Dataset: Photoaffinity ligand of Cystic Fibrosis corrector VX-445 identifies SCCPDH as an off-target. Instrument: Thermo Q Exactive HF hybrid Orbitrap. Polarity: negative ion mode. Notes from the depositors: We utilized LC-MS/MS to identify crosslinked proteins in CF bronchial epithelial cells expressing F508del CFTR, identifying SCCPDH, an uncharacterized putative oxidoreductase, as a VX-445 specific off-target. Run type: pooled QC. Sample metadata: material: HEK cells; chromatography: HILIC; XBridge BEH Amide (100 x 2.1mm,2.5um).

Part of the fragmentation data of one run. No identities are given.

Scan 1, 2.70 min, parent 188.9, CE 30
strong (>30%): 145.0 189.0
medium (5-30%): 57.9 64.2 68.9 69.0 70.2 74.1 86.6 89.0 90.0 90.9 92.8 103.9 115.9 116.9 117.0 117.0 121.0 129.0 130.3 143.9 149.0 161.9 169.0 169.0 183.0 189.0 189.0

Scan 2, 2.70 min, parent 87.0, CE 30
strong (>30%): 54.9 55.0 61.8 87.0

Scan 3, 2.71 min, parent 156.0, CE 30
strong (>30%): 99.9
medium (5-30%): 89.0 115.9

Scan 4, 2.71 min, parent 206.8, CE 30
strong (>30%): 78.9 80.9 206.8
medium (5-30%): 87.6 93.0 104.6 117.0 167.0 187.0 207.0 207.0
weak (<5%): 58.9 69.0 90.6 118.0 153.9 165.0

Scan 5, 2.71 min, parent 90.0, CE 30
strong (>30%): 90.0
medium (5-30%): 90.0
weak (<5%): 50.8 65.1 72.0 88.0

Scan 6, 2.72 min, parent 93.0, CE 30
strong (>30%): 93.0
medium (5-30%): 59.6

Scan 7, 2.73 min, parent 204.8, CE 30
strong (>30%): 78.9 204.8
medium (5-30%): 56.4 62.0 92.0 116.7 117.0 121.0 165.0 185.0 205.0 205.0

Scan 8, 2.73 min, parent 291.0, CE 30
strong (>30%): 178.9 187.0 207.0 291.0
medium (5-30%): 54.8 73.6 78.6 84.2 154.2 198.1 201.0 251.0 289.3

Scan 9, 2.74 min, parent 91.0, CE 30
strong (>30%): 91.0
medium (5-30%): 50.8 56.1 57.6 71.5 88.8

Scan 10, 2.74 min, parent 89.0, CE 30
strong (>30%): 89.0
medium (5-30%): 71.0
weak (<5%): 63.9 87.0

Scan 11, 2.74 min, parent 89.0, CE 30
strong (>30%): 89.0
medium (5-30%): 71.0
weak (<5%): 87.0

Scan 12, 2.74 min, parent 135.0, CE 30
strong (>30%): 115.0 134.9
medium (5-30%): 52.2 68.6 69.3 78.6 78.7

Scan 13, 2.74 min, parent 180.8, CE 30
strong (>30%): 180.8 181.0
medium (5-30%): 80.9 120.9 124.9 161.0 180.9
weak (<5%): 86.4 108.9 123.9 133.0 161.0 162.9

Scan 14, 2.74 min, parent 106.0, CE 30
strong (>30%): 65.0 106.0
medium (5-30%): 50.4 56.3 57.5 62.5 64.0 76.6 80.8

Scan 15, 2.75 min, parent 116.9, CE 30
strong (>30%): 99.9 116.9
medium (5-30%): 117.0
weak (<5%): 55.6 64.7 67.0 74.2 91.0

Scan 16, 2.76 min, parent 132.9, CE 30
strong (>30%): 132.9
medium (5-30%): 94.0 133.0

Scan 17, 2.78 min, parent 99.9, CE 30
strong (>30%): 99.9
medium (5-30%): 55.8 64.8 67.3

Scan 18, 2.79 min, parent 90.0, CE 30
strong (>30%): 90.0
medium (5-30%): 90.0
weak (<5%): 51.7 54.2 72.0

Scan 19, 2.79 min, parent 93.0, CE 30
strong (>30%): 93.0
medium (5-30%): 65.0 65.2 93.0

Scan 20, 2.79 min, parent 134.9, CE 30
strong (>30%): 134.9
medium (5-30%): 115.0
weak (<5%): 58.6 65.1 73.1 73.3 110.3 134.9

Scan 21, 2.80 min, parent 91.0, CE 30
strong (>30%): 91.0
medium (5-30%): 58.7 61.8 83.1

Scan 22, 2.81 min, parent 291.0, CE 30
strong (>30%): 167.0 178.9 187.0 207.0 271.0 291.0
medium (5-30%): 50.2 126.9 152.6 251.0 259.5 262.5 268.1 269.7 271.0

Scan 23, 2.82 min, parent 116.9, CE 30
strong (>30%): 116.9
medium (5-30%): 99.9 117.0
weak (<5%): 59.7 69.6 84.1

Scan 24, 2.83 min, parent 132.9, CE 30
strong (>30%): 132.9
weak (<5%): 51.2 57.2 59.4 60.5 60.9 68.1 68.8 70.9 72.2 73.4

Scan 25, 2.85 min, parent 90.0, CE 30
strong (>30%): 90.0
medium (5-30%): 72.0 90.0
weak (<5%): 59.5

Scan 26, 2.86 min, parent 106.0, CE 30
strong (>30%): 50.2 56.3 65.0 73.2 95.3 100.2 106.0

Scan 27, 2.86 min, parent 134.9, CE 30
strong (>30%): 134.9
medium (5-30%): 115.0
weak (<5%): 67.0 71.1 95.0

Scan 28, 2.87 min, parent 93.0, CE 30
strong (>30%): 93.0
medium (5-30%): 62.2 70.2 84.9 93.0

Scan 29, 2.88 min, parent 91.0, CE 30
strong (>30%): 91.0
medium (5-30%): 50.0 54.0 58.3 65.6 74.5 86.2

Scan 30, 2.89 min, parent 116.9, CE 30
strong (>30%): 116.9
medium (5-30%): 73.0 99.9
weak (<5%): 60.5 113.3 117.0
